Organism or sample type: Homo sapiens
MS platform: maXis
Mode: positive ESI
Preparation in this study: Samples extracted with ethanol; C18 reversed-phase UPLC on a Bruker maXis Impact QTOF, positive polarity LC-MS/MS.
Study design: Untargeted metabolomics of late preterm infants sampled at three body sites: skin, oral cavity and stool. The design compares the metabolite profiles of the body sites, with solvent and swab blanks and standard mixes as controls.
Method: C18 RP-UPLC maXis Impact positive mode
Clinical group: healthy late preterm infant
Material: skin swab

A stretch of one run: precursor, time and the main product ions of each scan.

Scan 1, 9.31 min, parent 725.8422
ms2 <- data.frame(Mz = c(115.0757, 175.1357, 337.1068, 409.2728, 447.3012, 563.3693, 667.3248, 679.4784, 723.3982, 723.6024, 725.8361),
  h = c(7, 8, 13, 4, 8, 5, 5, 6, 45, 5, 100))

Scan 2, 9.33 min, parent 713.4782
ms2 <- data.frame(Mz = c(87.0452, 108.0861, 115.0741, 117.0933, 137.1080, 175.1364, 337.1052, 389.2591, 447.2945, 505.3379, 563.3821, 679.4684, 711.4377, 713.4814),
  h = c(10, 16, 18, 22, 13, 11, 12, 13, 12, 9, 14, 11, 14, 100))

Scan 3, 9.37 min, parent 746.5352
ms2 <- data.frame(Mz = c(115.0760, 117.0924, 157.1044, 175.1346, 233.1748, 331.2135, 389.2555, 447.2977, 505.3410, 563.3853, 621.4279, 679.4659, 737.5064, 744.8470),
  h = c(25, 86, 24, 44, 35, 27, 62, 100, 64, 58, 56, 51, 28, 34))

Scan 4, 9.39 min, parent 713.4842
ms2 <- data.frame(Mz = c(108.0876, 117.0925, 157.1075, 166.1299, 175.1360, 186.1244, 195.1523, 337.1030, 338.1099, 447.3017, 621.4255, 679.4680, 711.4366, 713.4813),
  h = c(15, 16, 10, 9, 7, 8, 7, 9, 8, 8, 8, 11, 14, 100))

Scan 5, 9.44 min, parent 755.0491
ms2 <- data.frame(Mz = c(117.0904, 157.1039, 175.1345, 186.1243, 215.1424, 233.1759, 337.1011, 389.2522, 447.2945, 503.3261, 505.3373, 563.3855, 621.4185, 679.4643),
  h = c(78, 49, 55, 55, 33, 53, 32, 84, 80, 31, 67, 100, 63, 58))

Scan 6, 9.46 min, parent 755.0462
ms2 <- data.frame(Mz = c(117.0892, 157.1083, 331.2058, 337.1126, 389.2547, 447.2935, 448.3151, 503.3201, 505.3383, 563.3827, 621.4166, 679.4542, 737.5065),
  h = c(93, 43, 46, 74, 90, 83, 47, 44, 100, 86, 73, 40, 83))

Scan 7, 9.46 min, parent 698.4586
ms2 <- data.frame(Mz = c(337.1094, 384.3313, 401.3682, 675.4642, 675.9755, 698.4590),
  h = c(7, 6, 5, 8, 7, 100))

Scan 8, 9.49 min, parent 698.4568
ms2 <- data.frame(Mz = c(87.0449, 101.0631, 337.1037, 384.3306, 675.4511, 675.9465, 698.4588),
  h = c(7, 5, 5, 9, 9, 6, 100))

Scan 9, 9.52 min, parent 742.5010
ms2 <- data.frame(Mz = c(115.0773, 117.0916, 175.1327, 186.1266, 387.2380, 389.2531, 445.2870, 447.2975, 505.3374, 563.3844, 621.4222, 735.5073, 737.5104, 742.5038),
  h = c(8, 3, 4, 5, 5, 4, 4, 7, 5, 8, 4, 4, 4, 100))

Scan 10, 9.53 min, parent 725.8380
ms2 <- data.frame(Mz = c(117.0918, 175.1332, 233.1775, 337.1081, 438.2967, 563.3846, 621.4255, 725.8377),
  h = c(18, 18, 5, 7, 6, 5, 9, 100))

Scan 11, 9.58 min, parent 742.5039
ms2 <- data.frame(Mz = c(186.1230, 337.1081, 621.4272, 679.4635, 737.5063, 742.5035),
  h = c(5, 9, 7, 7, 6, 100))

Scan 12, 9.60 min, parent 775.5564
ms2 <- data.frame(Mz = c(115.0759, 117.0923, 157.1232, 175.1344, 186.1254, 233.1759, 313.2031, 389.2553, 447.2982, 505.3403, 563.3840, 621.4246, 679.4659, 737.5054),
  h = c(32, 67, 33, 63, 40, 33, 33, 80, 100, 72, 76, 66, 44, 43))

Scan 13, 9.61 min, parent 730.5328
ms2 <- data.frame(Mz = c(87.0458, 108.0860, 115.0766, 117.0915, 137.1085, 175.1336, 233.1776, 389.2546, 704.9812, 726.8376, 727.4779, 727.9807, 728.4836, 728.9847),
  h = c(4, 10, 5, 12, 5, 9, 9, 6, 5, 4, 100, 66, 38, 19))

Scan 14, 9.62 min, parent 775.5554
ms2 <- data.frame(Mz = c(115.0761, 117.0922, 175.1340, 186.1264, 233.1778, 389.2549, 447.2977, 448.3006, 505.3421, 563.3839, 621.4245, 679.4684, 680.4728, 737.5128),
  h = c(39, 66, 56, 33, 34, 89, 100, 29, 95, 63, 68, 60, 33, 38))

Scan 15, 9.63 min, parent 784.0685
ms2 <- data.frame(Mz = c(117.0871, 157.1044, 157.1243, 186.1225, 389.2585, 447.3019, 505.3400, 563.3825, 621.4256, 679.4670, 725.5081, 725.8326, 726.1689, 737.5126),
  h = c(50, 83, 56, 64, 59, 94, 100, 95, 68, 73, 64, 64, 89, 64))

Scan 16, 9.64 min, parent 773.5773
ms2 <- data.frame(Mz = c(115.0765, 117.0926, 157.1043, 157.1238, 175.1352, 186.1270, 389.2552, 447.2982, 505.3386, 563.3805, 621.4249, 679.4683, 737.5062, 771.5195),
  h = c(55, 58, 38, 38, 58, 34, 100, 92, 84, 71, 79, 66, 47, 31))

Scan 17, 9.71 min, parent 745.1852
ms2 <- data.frame(Mz = c(87.0461, 108.0859, 117.0914, 175.1369, 337.1106, 380.2258, 525.3558, 612.9078, 745.1840),
  h = c(5, 5, 10, 8, 6, 4, 4, 4, 100))

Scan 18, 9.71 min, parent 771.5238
ms2 <- data.frame(Mz = c(115.0755, 117.0907, 157.1230, 175.1324, 233.1783, 389.2561, 445.2804, 447.3029, 503.3261, 505.3403, 563.3884, 621.4236, 737.4957, 771.5254),
  h = c(18, 9, 9, 14, 8, 15, 8, 21, 7, 17, 14, 13, 8, 100))

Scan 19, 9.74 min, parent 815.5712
ms2 <- data.frame(Mz = c(337.1053, 365.1458, 389.2577, 438.2987, 447.3020, 505.3403, 621.4214, 815.5679),
  h = c(4, 2, 2, 2, 2, 2, 3, 100))

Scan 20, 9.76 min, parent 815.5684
ms2 <- data.frame(Mz = c(175.1390, 186.1254, 233.1751, 337.1055, 389.2526, 447.2958, 505.3410, 506.3346, 563.3813, 621.4272, 679.4891, 737.5140, 795.5671, 815.5684),
  h = c(1, 1, 1, 2, 1, 2, 2, 1, 1, 1, 1, 1, 1, 100))

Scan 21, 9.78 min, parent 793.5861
ms2 <- data.frame(Mz = c(59.0531, 87.0456, 99.0815, 108.0876, 115.0768, 117.0923, 137.1072, 157.1249, 166.1284, 175.1353, 233.1769, 251.1866, 291.2184, 367.2717),
  h = c(11, 25, 33, 100, 27, 87, 26, 49, 15, 66, 42, 11, 14, 17))

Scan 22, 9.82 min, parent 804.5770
ms2 <- data.frame(Mz = c(115.0765, 117.0925, 157.1032, 175.1351, 233.1776, 389.2546, 447.2967, 505.3416, 563.3820, 621.4232, 679.4692, 737.5103, 745.1783, 795.5522),
  h = c(35, 79, 36, 74, 38, 72, 100, 81, 67, 64, 69, 46, 38, 36))

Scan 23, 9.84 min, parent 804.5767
ms2 <- data.frame(Mz = c(99.0819, 115.0769, 117.0923, 175.1349, 186.1255, 389.2539, 447.2971, 505.3378, 563.3820, 621.4239, 679.4695, 737.5078, 795.5519, 801.0466),
  h = c(31, 41, 59, 59, 43, 89, 100, 89, 88, 82, 58, 44, 31, 38))

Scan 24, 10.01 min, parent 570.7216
ms2 <- data.frame(Mz = c(174.0712, 175.0720, 232.1139, 570.7210),
  h = c(5, 3, 2, 100))

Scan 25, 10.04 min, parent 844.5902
ms2 <- data.frame(Mz = c(117.0863, 186.1255, 233.1752, 337.1085, 365.1436, 447.2997, 505.3405, 563.3828, 621.4254, 679.4645, 737.5125, 795.5480, 844.5876),
  h = c(1, 1, 1, 1, 1, 1, 2, 3, 1, 1, 2, 1, 100))

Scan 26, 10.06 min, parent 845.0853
ms2 <- data.frame(Mz = c(117.0893, 244.1698, 389.2589, 447.2977, 505.3393, 563.3918, 621.4301, 622.4260, 737.5103, 795.5526, 843.5833, 845.0889),
  h = c(2, 1, 2, 2, 1, 2, 2, 1, 2, 1, 13, 100))

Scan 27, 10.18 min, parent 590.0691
ms2 <- data.frame(Mz = c(174.0711, 203.0919, 232.1180, 249.0678, 389.2545, 588.4006, 590.0698),
  h = c(3, 2, 3, 2, 2, 2, 100))

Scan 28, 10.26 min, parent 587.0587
ms2 <- data.frame(Mz = c(117.0911, 174.0730, 175.0720, 203.0930, 204.0906, 232.1172, 233.1115, 249.0607, 290.1610, 409.7694, 447.2963, 481.2359, 539.2750, 558.0226),
  h = c(31, 94, 42, 53, 56, 60, 44, 32, 32, 58, 65, 31, 36, 100))

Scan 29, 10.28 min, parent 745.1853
ms2 <- data.frame(Mz = c(87.0459, 108.0864, 115.0787, 117.0914, 175.1343, 496.3326, 621.4251, 745.1808),
  h = c(7, 7, 4, 12, 7, 6, 8, 100))

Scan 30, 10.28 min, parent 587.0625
ms2 <- data.frame(Mz = c(155.0818, 174.0748, 175.0752, 203.0919, 232.1140, 233.1132, 299.1636, 447.2935, 539.2714, 558.0199),
  h = c(38, 81, 32, 41, 30, 47, 36, 42, 30, 100))

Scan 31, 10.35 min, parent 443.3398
ms2 <- data.frame(Mz = c(441.3187, 443.3362),
  h = c(14, 100))

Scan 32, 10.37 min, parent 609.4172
ms2 <- data.frame(Mz = c(174.0753, 203.0923, 365.1483, 505.3369, 609.4155),
  h = c(4, 3, 3, 3, 100))

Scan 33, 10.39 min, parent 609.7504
ms2 <- data.frame(Mz = c(115.0764, 174.0765, 203.0940, 232.1117, 233.1127, 249.0658, 380.7508, 389.2582, 438.2946, 447.2888, 496.3271, 563.3788, 609.7505),
  h = c(2, 2, 3, 1, 2, 2, 1, 1, 1, 1, 1, 2, 100))

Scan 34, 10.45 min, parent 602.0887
ms2 <- data.frame(Mz = c(117.0926, 186.1250, 351.2247, 380.2476, 389.2538, 409.2688, 409.7694, 438.2899, 438.7896, 447.2971, 467.3149, 467.8153, 505.3378, 554.3745),
  h = c(41, 30, 31, 56, 71, 54, 35, 65, 37, 100, 47, 35, 36, 31))

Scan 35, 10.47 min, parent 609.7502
ms2 <- data.frame(Mz = c(117.0882, 155.0778, 174.0744, 261.1292, 380.2500, 389.2535, 409.2740, 438.2873, 447.2982, 467.3149, 496.3356, 505.3337, 563.3808, 609.7505),
  h = c(1, 1, 2, 1, 1, 2, 1, 1, 2, 1, 1, 2, 3, 100))

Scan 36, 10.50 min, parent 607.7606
ms2 <- data.frame(Mz = c(155.0785, 174.0731, 175.1314, 203.0916, 232.1152, 249.0598, 261.1400, 371.2470, 389.2534, 409.2746, 447.3105, 505.3365, 539.2697, 563.3833),
  h = c(47, 100, 40, 59, 52, 43, 46, 30, 33, 34, 35, 44, 30, 46))

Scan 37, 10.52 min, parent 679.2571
ms2 <- data.frame(Mz = c(288.8857, 337.1054, 338.1095, 365.1387, 366.1399, 367.1411, 677.4248),
  h = c(5, 56, 11, 100, 17, 4, 7))

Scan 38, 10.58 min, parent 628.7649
ms2 <- data.frame(Mz = c(117.0918, 174.0733, 203.0890, 249.0630, 261.1383, 286.8881, 380.2484, 409.2809, 438.7944, 447.2898, 505.3305, 563.3820, 628.7649),
  h = c(4, 3, 2, 2, 3, 2, 2, 3, 3, 2, 3, 2, 100))

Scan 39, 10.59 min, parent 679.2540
ms2 <- data.frame(Mz = c(288.8832, 290.8782, 337.1053, 338.1090, 365.0726, 365.1392, 366.1405, 677.4139),
  h = c(4, 4, 60, 14, 5, 100, 24, 10))

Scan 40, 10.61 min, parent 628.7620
ms2 <- data.frame(Mz = c(117.0932, 174.0746, 175.0712, 175.1376, 203.0913, 232.1185, 261.1361, 351.2269, 389.2546, 447.2963, 467.8110, 505.3439, 621.4237, 628.7620),
  h = c(2, 2, 1, 2, 2, 2, 1, 3, 2, 2, 1, 1, 2, 100))

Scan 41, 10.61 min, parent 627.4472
ms2 <- data.frame(Mz = c(155.0760, 175.0728, 203.0944, 232.1139, 233.1117, 351.2237, 409.2729, 457.1951, 467.3154, 496.3368, 542.0118, 563.3790, 624.0350, 625.0416),
  h = c(5, 5, 5, 9, 6, 5, 8, 5, 5, 5, 8, 6, 100, 10))

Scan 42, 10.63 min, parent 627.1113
ms2 <- data.frame(Mz = c(117.0914, 174.0752, 203.0945, 232.1138, 389.2509, 409.2652, 447.2926, 467.3162, 542.0110, 621.4243, 623.0354, 624.0381, 624.3816, 625.0363),
  h = c(6, 7, 9, 7, 9, 8, 8, 6, 13, 6, 11, 100, 7, 11))

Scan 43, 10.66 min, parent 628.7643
ms2 <- data.frame(Mz = c(117.0922, 174.0701, 175.1332, 203.0949, 232.1148, 233.1150, 389.2507, 438.2935, 447.2957, 496.3393, 505.3380, 563.3763, 621.4178, 628.7631),
  h = c(2, 3, 1, 2, 2, 2, 3, 2, 3, 1, 2, 2, 1, 100))

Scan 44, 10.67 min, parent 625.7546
ms2 <- data.frame(Mz = c(393.9732, 475.9969, 477.9919, 540.0088, 541.0132, 558.0217, 622.0325, 623.0360, 624.0383),
  h = c(5, 4, 7, 15, 9, 5, 100, 100, 20))

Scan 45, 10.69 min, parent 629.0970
ms2 <- data.frame(Mz = c(117.0924, 155.0774, 204.0897, 313.2024, 380.2398, 389.2518, 409.2685, 438.2866, 447.2994, 467.3176, 505.3379, 563.3833, 621.4252, 629.0970),
  h = c(2, 1, 1, 1, 1, 1, 2, 2, 2, 2, 2, 2, 2, 100))

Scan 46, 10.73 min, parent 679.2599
ms2 <- data.frame(Mz = c(288.8809, 337.1054, 338.1074, 365.1383, 366.1401, 677.4040),
  h = c(4, 49, 14, 100, 27, 7))

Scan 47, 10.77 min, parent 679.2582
ms2 <- data.frame(Mz = c(288.8812, 337.1053, 338.1086, 365.1375, 366.1398, 677.4119),
  h = c(5, 45, 9, 100, 27, 7))

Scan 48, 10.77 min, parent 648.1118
ms2 <- data.frame(Mz = c(337.1063, 338.1072, 438.2978, 438.7964, 447.3011, 505.3398, 648.1096),
  h = c(100, 8, 6, 5, 5, 4, 86))

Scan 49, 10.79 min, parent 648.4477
ms2 <- data.frame(Mz = c(175.1339, 337.1070, 338.1096, 438.2874, 447.2914, 467.3143, 505.3359, 525.3746, 648.4429),
  h = c(3, 63, 7, 4, 3, 4, 3, 3, 100))

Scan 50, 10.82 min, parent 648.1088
ms2 <- data.frame(Mz = c(87.0471, 203.0906, 232.1134, 261.1451, 307.1046, 337.1076, 338.1048, 371.2420, 389.2518, 409.2722, 438.2900, 447.2946, 467.3132, 648.1085),
  h = c(2, 3, 2, 2, 2, 35, 6, 2, 3, 3, 2, 3, 2, 100))

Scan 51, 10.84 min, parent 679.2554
ms2 <- data.frame(Mz = c(337.1071, 338.1087, 365.1376, 366.1412, 367.1400, 677.4291),
  h = c(35, 12, 100, 16, 5, 7))

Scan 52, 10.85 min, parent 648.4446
ms2 <- data.frame(Mz = c(117.0926, 337.1071, 338.1123, 351.2246, 380.2442, 389.2554, 409.2737, 438.2888, 447.2965, 467.3138, 505.3347, 563.3816, 621.4230, 648.4446),
  h = c(2, 22, 4, 2, 2, 2, 2, 2, 2, 3, 2, 2, 2, 100))

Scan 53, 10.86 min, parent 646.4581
ms2 <- data.frame(Mz = c(117.0929, 232.1150, 337.1065, 380.2449, 389.2522, 409.2727, 438.2933, 447.2964, 467.3151, 467.8217, 496.3311, 505.3361, 563.3787, 621.4282),
  h = c(33, 28, 100, 23, 38, 42, 50, 48, 29, 27, 37, 39, 29, 38))

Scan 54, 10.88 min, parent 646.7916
ms2 <- data.frame(Mz = c(232.1149, 337.1067, 342.2215, 371.2453, 380.2478, 409.2686, 438.2888, 447.2926, 467.3112, 467.8116, 496.3367, 505.3438, 563.3740, 621.4224),
  h = c(32, 100, 21, 20, 23, 40, 40, 30, 28, 25, 21, 32, 37, 33))

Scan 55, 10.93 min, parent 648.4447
ms2 <- data.frame(Mz = c(117.0920, 174.0731, 337.1064, 380.2470, 389.2527, 409.2704, 438.2899, 447.2927, 467.3106, 496.3301, 505.3348, 563.3821, 621.4189, 648.4442),
  h = c(1, 1, 10, 2, 2, 2, 2, 3, 2, 1, 2, 2, 3, 100))

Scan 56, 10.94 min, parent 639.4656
ms2 <- data.frame(Mz = c(175.1340, 371.2431, 380.2481, 389.2537, 409.2692, 409.7711, 438.2881, 438.7899, 447.2985, 467.3114, 467.8135, 496.3339, 505.3369, 563.3800),
  h = c(35, 34, 66, 45, 63, 29, 100, 33, 57, 66, 41, 52, 32, 31))

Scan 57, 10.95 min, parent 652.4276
ms2 <- data.frame(Mz = c(337.1064, 338.1096, 447.2980, 563.3863, 621.4146, 648.4420, 648.7770, 649.1140, 649.4479, 649.7808, 650.1127),
  h = c(87, 14, 4, 4, 6, 10, 100, 94, 45, 21, 4))

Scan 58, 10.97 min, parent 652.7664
ms2 <- data.frame(Mz = c(174.0734, 249.0447, 307.1043, 337.1059, 338.1097, 339.1166, 447.2957, 505.3382, 563.3793, 621.4149, 649.1141, 649.4459, 649.7873, 650.1160),
  h = c(9, 5, 7, 100, 24, 5, 6, 5, 5, 6, 45, 53, 21, 5))

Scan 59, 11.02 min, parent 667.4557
ms2 <- data.frame(Mz = c(409.7766, 438.2851, 447.2974, 467.3182, 558.0260, 621.4276, 664.4656, 667.4564),
  h = c(5, 9, 8, 5, 5, 5, 5, 100))

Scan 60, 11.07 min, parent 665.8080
ms2 <- data.frame(Mz = c(174.0738, 175.1347, 186.1207, 313.1943, 380.2471, 380.7459, 409.2732, 409.7772, 429.2832, 438.2917, 447.2967, 467.3104, 496.3339, 663.4655),
  h = c(98, 56, 50, 62, 54, 63, 93, 60, 52, 67, 85, 83, 78, 100))

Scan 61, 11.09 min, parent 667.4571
ms2 <- data.frame(Mz = c(203.0980, 351.2191, 380.2547, 389.2556, 409.2680, 409.7669, 438.2876, 447.2917, 496.3304, 496.8358, 505.3418, 563.3877, 621.4220, 667.4567),
  h = c(2, 2, 2, 2, 4, 2, 4, 3, 3, 2, 3, 2, 4, 100))

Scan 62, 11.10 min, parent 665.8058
ms2 <- data.frame(Mz = c(261.1352, 342.2261, 351.2263, 380.2495, 389.2473, 409.2728, 438.2873, 447.2922, 467.3178, 467.8127, 496.3311, 505.3406, 563.3758, 621.4175),
  h = c(44, 58, 63, 62, 54, 100, 52, 66, 52, 52, 76, 68, 74, 79))

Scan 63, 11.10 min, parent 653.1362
ms2 <- data.frame(Mz = c(108.0859, 115.0770, 117.0916, 137.1082, 157.1253, 166.1283, 175.1303, 337.1060, 338.1089, 447.2966, 505.3366, 563.3749, 621.4277, 649.7863),
  h = c(16, 9, 11, 6, 10, 8, 10, 100, 16, 12, 9, 8, 7, 6))

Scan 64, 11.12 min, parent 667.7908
ms2 <- data.frame(Mz = c(117.0920, 186.1264, 313.2004, 389.2579, 409.2672, 438.2871, 447.2947, 467.3088, 467.8128, 496.3298, 505.3374, 563.3815, 621.4222, 667.7921),
  h = c(2, 2, 1, 2, 2, 3, 3, 2, 2, 2, 3, 3, 2, 100))

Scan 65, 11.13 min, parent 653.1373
ms2 <- data.frame(Mz = c(87.0456, 108.0864, 115.0764, 117.0923, 157.1029, 166.1291, 175.1372, 186.1229, 313.1981, 337.1055, 338.1075, 389.2484, 447.2945, 505.3407),
  h = c(5, 10, 6, 10, 7, 7, 9, 8, 6, 100, 15, 7, 14, 11))

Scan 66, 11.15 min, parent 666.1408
ms2 <- data.frame(Mz = c(117.0906, 174.0743, 175.1342, 351.2303, 380.2474, 389.2513, 409.2660, 438.2895, 447.2981, 467.3165, 496.3295, 496.8332, 505.3366, 621.4211),
  h = c(51, 44, 40, 43, 66, 72, 84, 71, 100, 48, 60, 47, 72, 91))

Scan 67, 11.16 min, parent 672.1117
ms2 <- data.frame(Mz = c(117.0917, 268.8711, 286.8829, 447.2992, 481.2274, 563.3835, 621.4196, 667.7903, 668.1210, 668.4626, 668.7960, 669.1314, 669.4412, 669.9418),
  h = c(7, 6, 12, 7, 7, 11, 10, 9, 16, 100, 58, 22, 10, 6))

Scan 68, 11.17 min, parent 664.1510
ms2 <- data.frame(Mz = c(117.0915, 313.2015, 351.2238, 380.2498, 389.2537, 409.2682, 409.7690, 438.2885, 447.2987, 467.3102, 467.8148, 496.3330, 505.3329, 621.4252),
  h = c(57, 51, 48, 61, 83, 72, 54, 99, 77, 100, 78, 64, 62, 63))

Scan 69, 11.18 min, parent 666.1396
ms2 <- data.frame(Mz = c(174.0715, 175.1341, 313.1983, 380.2473, 389.2564, 409.2672, 438.2891, 447.2974, 467.3132, 496.3359, 505.3385, 525.3510, 563.3776, 621.4219),
  h = c(42, 46, 34, 87, 62, 86, 82, 100, 59, 83, 76, 36, 70, 86))

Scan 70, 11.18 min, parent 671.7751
ms2 <- data.frame(Mz = c(667.7901, 668.1263, 668.4592, 668.7940, 669.1285),
  h = c(13, 100, 65, 34, 10))

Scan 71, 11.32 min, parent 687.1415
ms2 <- data.frame(Mz = c(203.0921, 337.1048, 380.2522, 389.2575, 438.2833, 447.2999, 467.3204, 496.3282, 505.3395, 563.3747, 621.4189, 622.4161, 679.4661, 687.1392),
  h = c(4, 6, 3, 3, 4, 5, 3, 5, 4, 5, 4, 3, 6, 100))

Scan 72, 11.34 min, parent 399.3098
ms2 <- data.frame(Mz = c(115.9637, 116.9733, 117.9576, 133.9774, 352.6827, 399.3111),
  h = c(11, 6, 5, 6, 5, 100))

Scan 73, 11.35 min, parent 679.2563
ms2 <- data.frame(Mz = c(337.1076, 338.1106, 365.1373, 366.1403, 389.2503, 409.2581, 438.2902, 447.2953, 467.3164, 496.3333, 505.3456, 676.7869, 677.1285, 677.4508),
  h = c(52, 9, 100, 25, 11, 6, 11, 6, 9, 7, 6, 14, 17, 10))

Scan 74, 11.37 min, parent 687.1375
ms2 <- data.frame(Mz = c(186.1243, 380.2473, 389.2514, 409.2685, 409.7686, 438.2886, 447.2992, 467.3107, 496.3281, 505.3353, 563.3790, 621.4257, 679.4740, 687.1387),
  h = c(3, 2, 3, 3, 3, 3, 2, 5, 3, 3, 4, 2, 3, 100))

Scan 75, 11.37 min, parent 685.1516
ms2 <- data.frame(Mz = c(117.0911, 380.2501, 389.2529, 409.2707, 429.2892, 437.2776, 438.2870, 447.2943, 467.3164, 496.8285, 505.3423, 525.3519, 621.4252, 679.4628),
  h = c(37, 68, 71, 51, 37, 47, 68, 100, 63, 41, 50, 58, 52, 76))

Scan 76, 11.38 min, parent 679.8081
ms2 <- data.frame(Mz = c(186.1247, 337.1053, 338.1082, 365.1381, 366.1400, 389.2527, 409.2694, 438.2893, 447.2900, 467.3158, 496.3325, 496.8360, 505.3364, 676.7939),
  h = c(9, 40, 13, 100, 26, 13, 17, 14, 12, 16, 10, 10, 9, 10))

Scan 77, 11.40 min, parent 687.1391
ms2 <- data.frame(Mz = c(117.0910, 380.2471, 389.2572, 409.2665, 438.2869, 447.2924, 467.3124, 496.3314, 505.3364, 525.3494, 563.3754, 621.4237, 679.4604, 687.1384),
  h = c(2, 3, 2, 2, 4, 3, 4, 2, 3, 2, 3, 3, 3, 100))

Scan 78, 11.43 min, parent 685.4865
ms2 <- data.frame(Mz = c(380.2473, 389.2537, 409.2681, 409.7729, 438.2899, 438.7896, 447.2923, 467.3082, 496.3319, 496.8352, 505.3368, 563.3796, 621.4225, 679.4617),
  h = c(53, 72, 87, 70, 100, 66, 83, 79, 69, 48, 96, 78, 82, 90))

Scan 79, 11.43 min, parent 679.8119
ms2 <- data.frame(Mz = c(337.1049, 338.1081, 365.1368, 366.1417, 380.2480, 389.2533, 409.2704, 438.2880, 447.2966, 467.3090, 467.8131, 496.3350, 505.3390, 525.3521),
  h = c(37, 10, 100, 17, 12, 14, 14, 21, 20, 20, 9, 16, 12, 10))

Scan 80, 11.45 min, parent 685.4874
ms2 <- data.frame(Mz = c(380.2479, 389.2514, 409.2708, 438.2898, 438.7913, 447.2953, 467.3116, 496.3319, 505.3393, 525.3549, 554.3729, 563.3803, 621.4207, 679.4631),
  h = c(54, 66, 86, 100, 54, 91, 85, 88, 71, 57, 41, 61, 94, 53))

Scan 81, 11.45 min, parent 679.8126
ms2 <- data.frame(Mz = c(117.0912, 337.1052, 338.1075, 365.1378, 366.1429, 380.2480, 389.2523, 409.2681, 438.2911, 447.2951, 467.3107, 496.3363, 496.8345, 505.3369),
  h = c(15, 38, 13, 100, 23, 16, 16, 27, 22, 19, 22, 20, 15, 15))

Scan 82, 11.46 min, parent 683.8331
ms2 <- data.frame(Mz = c(371.2418, 380.2490, 389.2506, 409.2667, 438.2914, 438.7909, 447.2966, 467.3110, 496.3311, 505.3353, 525.3508, 563.3774, 621.4257, 679.4672),
  h = c(41, 62, 63, 74, 100, 50, 79, 72, 79, 40, 59, 56, 54, 52))

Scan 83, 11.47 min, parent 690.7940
ms2 <- data.frame(Mz = c(686.8057, 687.1386, 687.4736, 687.8077, 688.1431, 688.4780),
  h = c(8, 79, 100, 64, 21, 8))

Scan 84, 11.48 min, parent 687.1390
ms2 <- data.frame(Mz = c(117.0905, 380.2477, 389.2539, 409.2661, 438.2884, 447.2968, 467.3123, 496.3322, 505.3387, 554.3735, 563.3777, 621.4203, 679.4637, 687.1383),
  h = c(2, 2, 3, 3, 4, 3, 3, 2, 3, 2, 3, 2, 4, 100))

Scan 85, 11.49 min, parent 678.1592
ms2 <- data.frame(Mz = c(337.1051, 365.1377, 366.1404, 380.2445, 389.2520, 409.2683, 438.2903, 438.7909, 447.2938, 467.3133, 496.3283, 505.3401, 525.3444, 563.3790),
  h = c(49, 100, 18, 20, 14, 23, 31, 16, 27, 22, 19, 21, 16, 14))

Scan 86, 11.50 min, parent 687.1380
ms2 <- data.frame(Mz = c(117.0918, 380.2469, 389.2532, 409.2691, 438.2896, 438.7929, 447.2962, 467.3103, 496.3329, 505.3397, 563.3815, 621.4193, 679.4653, 687.1381),
  h = c(2, 2, 3, 4, 4, 2, 4, 3, 4, 2, 3, 2, 3, 100))

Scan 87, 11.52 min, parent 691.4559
ms2 <- data.frame(Mz = c(174.0701, 203.0936, 307.1061, 621.4199, 679.4706, 687.1362, 687.4717, 687.8069, 688.0449, 688.1425, 688.4722, 688.8166, 691.4545),
  h = c(5, 5, 5, 5, 7, 5, 21, 100, 4, 71, 32, 5, 5))

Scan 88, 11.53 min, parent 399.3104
ms2 <- data.frame(Mz = c(115.9638, 133.9749, 399.3104),
  h = c(20, 6, 100))

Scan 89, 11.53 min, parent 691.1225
ms2 <- data.frame(Mz = c(687.1402, 687.4706, 687.8057, 688.1431, 688.4727),
  h = c(12, 100, 84, 44, 12))

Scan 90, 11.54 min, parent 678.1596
ms2 <- data.frame(Mz = c(337.1060, 351.2270, 365.1378, 366.1392, 380.2490, 389.2501, 409.2698, 438.2893, 438.7901, 447.2954, 467.3097, 496.3296, 505.3386, 525.3477),
  h = c(42, 17, 100, 23, 15, 13, 21, 28, 13, 17, 30, 16, 15, 12))

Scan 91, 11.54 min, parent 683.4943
ms2 <- data.frame(Mz = c(175.1329, 366.1388, 380.2492, 389.2523, 409.2690, 438.2892, 438.7929, 447.2956, 467.3117, 467.8152, 496.3322, 496.8338, 505.3358, 679.4601),
  h = c(68, 60, 93, 73, 100, 96, 99, 94, 98, 66, 98, 60, 83, 79))
